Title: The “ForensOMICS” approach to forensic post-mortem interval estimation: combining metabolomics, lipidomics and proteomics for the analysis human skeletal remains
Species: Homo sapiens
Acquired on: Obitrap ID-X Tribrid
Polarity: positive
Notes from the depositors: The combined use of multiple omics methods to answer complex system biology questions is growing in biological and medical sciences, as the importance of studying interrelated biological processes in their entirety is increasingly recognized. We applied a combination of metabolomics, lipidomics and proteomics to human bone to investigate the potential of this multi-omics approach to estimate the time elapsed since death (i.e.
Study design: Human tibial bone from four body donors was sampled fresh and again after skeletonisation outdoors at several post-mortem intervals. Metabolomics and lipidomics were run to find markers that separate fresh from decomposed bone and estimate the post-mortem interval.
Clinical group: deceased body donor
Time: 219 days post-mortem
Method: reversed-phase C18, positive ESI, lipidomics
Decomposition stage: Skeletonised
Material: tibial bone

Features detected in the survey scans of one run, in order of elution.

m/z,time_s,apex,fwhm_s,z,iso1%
896.8808,826,3.8e5,8,1,64
870.8652,826,7.5e5,7,1,73
756.5366,828,9.6e5,4,-,-
592.4213,828,7.7e5,5,-,-
636.4480,828,7.1e5,5,-,-
921.6937,828,6.8e5,9,-,-
902.6305,828,5.7e5,6,-,-
665.7986,828,3.9e5,3,3,112
509.7008,828,3.6e5,7,-,-
627.1038,828,3.5e5,13,-,-
552.4855,828,3.3e5,9,-,-
793.5683,828,2.4e5,4,-,-
1028.9541,829,9.4e5,6,1,80
727.0275,829,9.3e5,3,-,-
578.0805,829,9.3e5,10,-,-
778.5499,829,8.6e5,3,-,-
550.4209,829,7.4e5,10,-,-
660.9881,829,6.5e5,10,-,-
709.5169,829,4.8e5,36,-,-
651.1234,829,4.6e5,4,-,-
960.8948,829,4.6e5,6,1,45
966.6971,829,4.5e5,3,-,-
768.7824,829,4.1e5,5,-,-
958.8817,829,3.4e5,13,-,-
794.7978,829,3.2e5,6,-,-
931.6383,829,3.1e5,12,-,-
795.8005,829,2.8e5,5,1,80
848.5952,829,2.6e5,2,-,-
753.4722,829,2.3e5,3,-,-
921.8681,829,2.1e5,6,-,-
771.0539,829,7.8e5,8,-,-
690.9985,829,4.0e5,9,-,-
881.1189,829,3.0e5,17,-,-
716.5176,830,1.0e6,5,1,44
532.3865,830,1.0e6,2,-,-
760.5806,830,8.8e5,6,1,38
607.4314,830,8.6e5,9,-,-
684.5643,830,8.5e5,4,1,35
585.4785,830,8.5e5,4,-,-
616.4919,830,8.3e5,3,-,-
864.6275,830,8.3e5,6,-,-
887.6121,830,8.2e5,3,2,73
760.5433,830,8.2e5,3,-,-
922.6701,830,8.2e5,3,-,-
620.4394,830,8.1e5,4,-,-
554.4281,830,8.0e5,3,-,-
945.6541,830,8.0e5,3,2,91
865.5982,830,7.6e5,8,2,105
699.5976,830,7.5e5,4,-,-
700.5593,830,7.4e5,4,-,-
598.4545,830,7.3e5,4,-,-
822.7557,830,6.8e5,6,-,-
640.5380,830,6.7e5,8,1,34
727.6260,830,6.7e5,6,-,-
924.6436,830,6.7e5,5,-,-
648.6311,830,6.7e5,5,1,52
804.5690,830,6.6e5,4,-,-
572.4649,830,6.6e5,5,-,-
700.6466,830,6.6e5,3,-,-
596.5117,830,6.1e5,5,-,-
824.7714,830,5.9e5,6,-,-
804.6073,830,5.7e5,5,-,-
575.4153,830,5.7e5,2,-,-
585.4426,830,5.7e5,10,-,-
497.3900,830,5.6e5,8,-,-
686.5072,830,5.6e5,5,-,-
487.3625,830,5.5e5,6,-,-
864.8028,830,5.3e5,7,-,-
656.5332,830,5.2e5,9,-,-
930.8490,830,5.1e5,8,-,-
757.0381,830,5.0e5,5,-,-
531.3885,830,4.9e5,3,-,-
898.7879,830,4.9e5,8,-,-
872.7719,830,4.9e5,9,1,78
612.5067,830,4.8e5,8,-,-
846.7562,830,4.7e5,6,-,-
622.4420,830,4.7e5,5,-,-
668.9861,830,4.6e5,8,-,-
642.4807,830,4.6e5,10,-,-
908.6540,830,4.4e5,4,-,-
627.4383,830,4.4e5,5,-,-
558.4495,830,4.4e5,5,-,-
542.4274,830,4.3e5,3,-,-
665.4661,830,4.3e5,8,-,-
508.4590,830,4.2e5,9,-,-
656.6210,830,4.2e5,10,-,-
568.4803,830,3.9e5,2,-,-
431.3540,830,3.5e5,7,-,-
422.3501,830,3.5e5,10,-,-
484.3843,830,3.5e5,8,-,-
651.7926,830,3.4e5,5,-,-
967.6673,830,3.4e5,7,2,145
810.7563,830,3.4e5,8,-,-
504.7034,830,3.2e5,6,-,-
550.6305,830,3.2e5,3,-,-
752.5187,830,3.1e5,7,-,-
989.6805,830,3.1e5,9,-,-
848.6333,830,3.0e5,10,-,-
563.5405,830,2.9e5,9,-,-
436.4015,830,2.8e5,22,-,-
641.7792,830,2.7e5,12,3,92
369.3538,830,2.7e5,5,-,-
461.3655,830,2.5e5,3,-,-
928.8349,830,2.5e5,6,-,-
818.8341,830,4.0e5,6,1,69
911.8050,830,3.9e5,6,1,83
430.3779,831,8.6e5,8,-,-
536.4057,831,3.7e5,10,-,-
885.7887,831,3.5e5,5,-,-
670.6372,831,2.5e5,6,-,-
859.7470,831,2.1e5,7,-,-
681.1418,831,1.9e5,3,-,-
511.4413,831,1.8e5,8,-,-
857.7400,832,1.0e6,8,-,-
480.3914,832,2.8e5,11,-,-
823.0775,833,3.1e5,10,-,-
959.8851,833,2.7e5,9,-,-
539.3859,833,4.1e5,7,-,-
534.3888,834,5.3e5,3,-,-
616.9612,834,4.6e5,5,-,-
444.3353,834,3.8e5,4,-,-
637.1167,834,3.7e5,9,-,-
454.3761,834,2.8e5,6,-,-
836.7713,834,2.6e5,7,-,-
463.3444,834,2.6e5,7,-,-
932.1396,834,2.3e5,7,-,-
602.9459,834,2.2e5,14,-,-
946.6574,834,2.0e5,5,-,-
900.8031,834,9.4e5,3,-,-
576.4132,834,8.0e5,3,-,-
421.3544,834,7.4e5,5,-,-
497.4264,834,7.4e5,5,-,-
488.3610,834,6.5e5,8,-,-
562.5375,834,6.0e5,3,-,-
443.3377,834,5.8e5,5,-,-
922.6703,834,5.7e5,3,-,-
702.5025,834,5.7e5,4,-,-
660.5188,834,5.6e5,3,-,-
673.5315,834,5.4e5,2,-,-
407.3389,834,5.1e5,3,-,-
835.6225,834,5.1e5,5,-,-
395.3582,834,5.0e5,3,-,-
391.3439,834,4.9e5,3,-,-
453.4000,834,4.8e5,10,-,-
773.5411,834,4.6e5,3,-,-
498.4022,834,4.1e5,3,-,-
429.3206,834,3.5e5,2,-,-
994.7544,834,3.3e5,3,-,-
748.5718,834,3.1e5,5,-,-
575.4155,834,3.1e5,3,-,-
707.4938,834,2.9e5,5,-,-
700.5999,834,2.9e5,9,-,-
480.4278,834,2.9e5,21,-,-
473.3469,834,2.7e5,5,-,-
391.3077,834,2.5e5,2,-,-
381.3424,834,2.3e5,5,-,-
779.0506,834,2.2e5,12,-,-
554.4645,834,2.2e5,8,-,-
533.3899,834,2.1e5,6,-,-
384.2252,834,2.1e5,5,-,-
821.6066,834,2.1e5,7,-,-
848.5944,834,2.1e5,4,-,-
393.2119,834,1.9e5,5,-,-
701.5622,834,1.8e5,7,-,-
858.7430,835,6.9e5,8,-,-
853.8029,835,4.5e5,7,1,66
510.3669,835,2.2e5,13,-,-
492.8670,835,2.0e5,8,-,-
731.4605,835,2.0e5,9,-,-
920.8657,837,3.7e5,12,1,81
782.7975,837,2.3e5,9,-,-
884.8804,837,2.2e5,6,-,-
695.4832,837,1.9e5,13,-,-
922.8794,839,2.1e5,5,-,-
583.7459,839,1.9e5,11,-,-
858.8649,839,2.7e5,7,1,51
894.8495,840,4.3e5,13,-,-
506.3943,841,3.3e5,5,-,-
624.9587,841,2.9e5,4,-,-
525.0446,841,2.4e5,7,-,-
392.3390,841,1.9e5,14,-,-
938.8917,841,1.9e5,3,-,-
910.8611,842,3.7e5,6,-,-
895.8532,843,3.1e5,11,-,-
946.8808,843,2.9e5,14,1,61
727.5295,843,1.9e5,11,-,-
554.3934,843,3.6e5,3,-,-
510.0345,843,3.5e5,3,-,-
705.5156,843,3.1e5,3,-,-
911.8636,843,2.7e5,6,-,-
749.5413,843,2.0e5,10,-,-
1006.8393,845,3.9e5,5,1,74
908.8652,846,4.8e5,7,-,-
514.3773,846,2.4e5,7,2,41
926.9213,851,4.3e5,6,-,-
608.1002,851,2.5e5,8,-,-
797.7194,851,2.1e5,6,1,66
906.7002,853,2.0e5,6,-,-
925.9161,854,8.2e5,8,-,-
616.9617,854,5.1e5,6,-,-
793.0667,854,5.0e5,4,-,-
923.6403,854,4.8e5,5,2,124
636.7823,854,4.7e5,5,-,-
773.6201,854,4.3e5,4,-,-
702.5020,854,4.1e5,6,-,-
1053.7721,854,4.0e5,6,-,-
888.1127,854,3.9e5,4,2,57
837.0924,854,3.9e5,5,-,-
583.4118,854,3.6e5,7,-,-
441.2993,854,3.5e5,4,-,-
735.0249,854,3.5e5,6,-,-
554.3938,854,3.0e5,5,-,-
642.4460,854,2.9e5,4,-,-
598.0876,854,2.9e5,5,-,-
685.5676,854,2.9e5,5,-,-
986.9133,854,2.6e5,7,1,90
586.4530,854,2.5e5,7,-,-
506.3945,854,2.4e5,4,-,-
569.0709,854,2.3e5,9,-,-
931.6378,854,2.2e5,5,2,128
519.7129,854,2.0e5,10,-,-
901.9088,854,2.0e5,8,-,-
950.9266,854,2.0e5,10,-,-
514.3941,854,1.9e5,8,-,-
1168.8530,855,9.4e5,5,1,75
875.7498,855,9.1e5,3,1,53
1008.7427,855,8.0e5,7,-,-
684.6519,855,7.9e5,4,-,-
689.5262,855,7.7e5,7,1,24
1125.8300,855,7.3e5,3,-,-
874.7868,855,7.2e5,2,1,60
949.7250,855,7.1e5,4,-,-
820.6012,855,7.0e5,5,1,31
1037.7775,855,6.6e5,5,-,-
788.6118,855,6.6e5,4,-,-
716.5541,855,6.3e5,6,1,50
1140.8212,855,6.0e5,6,1,56
850.7864,855,5.6e5,5,1,58
1184.8479,855,5.5e5,3,1,66
616.4918,855,5.4e5,2,-,-
541.4520,855,5.3e5,7,-,-
553.7266,855,5.3e5,6,-,-
900.8028,855,5.1e5,6,1,78
848.7716,855,5.1e5,5,-,-
904.8329,855,5.0e5,3,-,-
965.7198,855,4.4e5,4,-,-
558.4190,855,4.1e5,8,-,-
921.6934,855,4.0e5,7,-,-
804.6067,855,3.9e5,6,-,-
946.1557,855,3.9e5,6,-,-
877.6668,855,3.8e5,7,-,-
833.6413,855,3.6e5,3,-,-
443.3371,855,3.6e5,6,-,-
509.7004,855,3.4e5,6,3,87
673.5308,855,3.3e5,7,-,-
575.4147,855,3.2e5,3,-,-
994.7540,855,3.1e5,6,-,-
531.3883,855,3.1e5,2,-,-
520.3347,855,2.9e5,4,-,-
746.5286,855,2.8e5,5,-,-
504.3691,855,2.6e5,5,-,-
487.3626,855,2.5e5,9,-,-
707.4941,855,2.5e5,5,-,-
815.7022,855,2.4e5,6,-,-
848.6336,855,2.4e5,5,-,-
801.0647,855,2.3e5,10,-,-
705.5161,855,2.2e5,5,-,-
429.3744,855,2.2e5,6,-,-
661.4899,855,2.1e5,5,-,-
749.5416,855,2.1e5,6,-,-
558.4491,855,2.1e5,6,-,-
371.2293,855,1.9e5,7,-,-
1098.8023,855,1.8e5,8,-,-
960.8975,856,5.2e5,8,1,82
988.9264,856,2.0e5,10,1,56
934.8817,857,5.8e5,7,1,64
810.7147,857,3.2e5,6,1,58
470.3522,857,3.0e5,12,-,-
578.7488,857,2.4e5,2,-,-
525.0447,857,2.3e5,5,-,-
621.3950,857,2.0e5,3,-,-
936.8950,859,4.1e5,6,1,54
846.8653,859,3.3e5,6,-,-
430.3820,864,4.6e5,5,1,41
912.9119,864,8.7e5,6,1,59
924.7485,864,6.8e5,3,1,61
570.4220,864,5.5e5,5,-,-
902.8171,864,5.2e5,3,-,-
876.8008,864,5.1e5,2,1,65
627.1035,864,3.0e5,5,-,-
504.3689,864,2.9e5,5,-,-
967.6661,864,2.8e5,5,2,111
909.6230,864,2.7e5,6,1,52
939.9306,864,2.7e5,6,-,-
641.7795,864,2.6e5,10,-,-
952.7796,864,2.3e5,4,1,75
938.9267,864,2.3e5,6,-,-
492.8667,864,2.3e5,3,-,-
931.6367,864,2.2e5,3,-,-
656.7892,864,2.1e5,10,-,-
990.1804,864,2.0e5,5,-,-
576.5366,864,2.0e5,9,-,-
810.8290,864,1.8e5,6,1,66
1125.0447,864,1.8e5,5,1,77
1127.0629,867,4.8e5,6,1,103
651.1228,868,5.3e5,3,-,-
886.8957,868,5.1e5,7,1,70
876.8013,868,3.3e5,3,-,-
684.6519,868,3.2e5,2,-,-
504.7031,868,3.1e5,5,-,-
569.0704,868,3.0e5,9,-,-
1185.8503,868,2.9e5,7,-,-
514.3930,868,2.8e5,3,-,-
882.8386,868,2.2e5,4,-,-
974.9120,868,2.1e5,13,1,59
948.8953,868,2.1e5,6,-,-
495.0250,868,2.1e5,6,-,-
932.1389,868,2.1e5,19,-,-
881.1173,868,2.0e5,9,-,-
966.6953,868,2.0e5,4,-,-
923.8838,868,1.8e5,13,-,-
881.8338,868,1.8e5,7,-,-
734.7553,869,1.9e5,9,-,-
736.6772,870,2.5e5,8,1,55
922.8808,873,2.9e5,14,-,-
708.7400,874,3.0e5,6,-,-
910.9048,876,2.7e5,3,-,-
909.9020,876,2.4e5,5,-,-
773.5390,876,2.2e5,10,-,-
598.0873,877,3.2e5,5,-,-
682.7237,877,2.8e5,3,1,49
902.8177,877,3.0e5,4,-,-
750.6930,878,5.6e5,6,1,42
429.3204,878,2.4e5,7,-,-
583.7464,879,2.5e5,8,-,-
874.8963,883,3.6e5,8,1,68
1075.9057,883,2.5e5,4,-,-
1074.9024,883,2.2e5,6,-,-
988.9284,885,3.2e5,9,1,62
962.9125,885,3.1e5,6,1,63
937.9006,885,2.1e5,7,-,-
936.8972,888,3.1e5,8,-,-
940.9442,888,1.0e6,6,1,78
760.5804,889,4.2e5,3,-,-
876.8028,889,3.4e5,3,-,-
699.5977,889,3.0e5,4,-,-
598.0875,889,2.9e5,13,-,-
902.8185,889,2.9e5,5,1,75
651.7919,889,2.8e5,5,-,-
1097.7992,889,2.8e5,5,-,-
921.6939,889,2.7e5,5,-,-
874.7871,889,2.5e5,3,1,52
773.5399,889,2.3e5,5,-,-
914.9281,891,5.6e5,6,1,57
967.6667,891,2.6e5,7,-,-
1165.0796,896,7.4e5,5,1,84
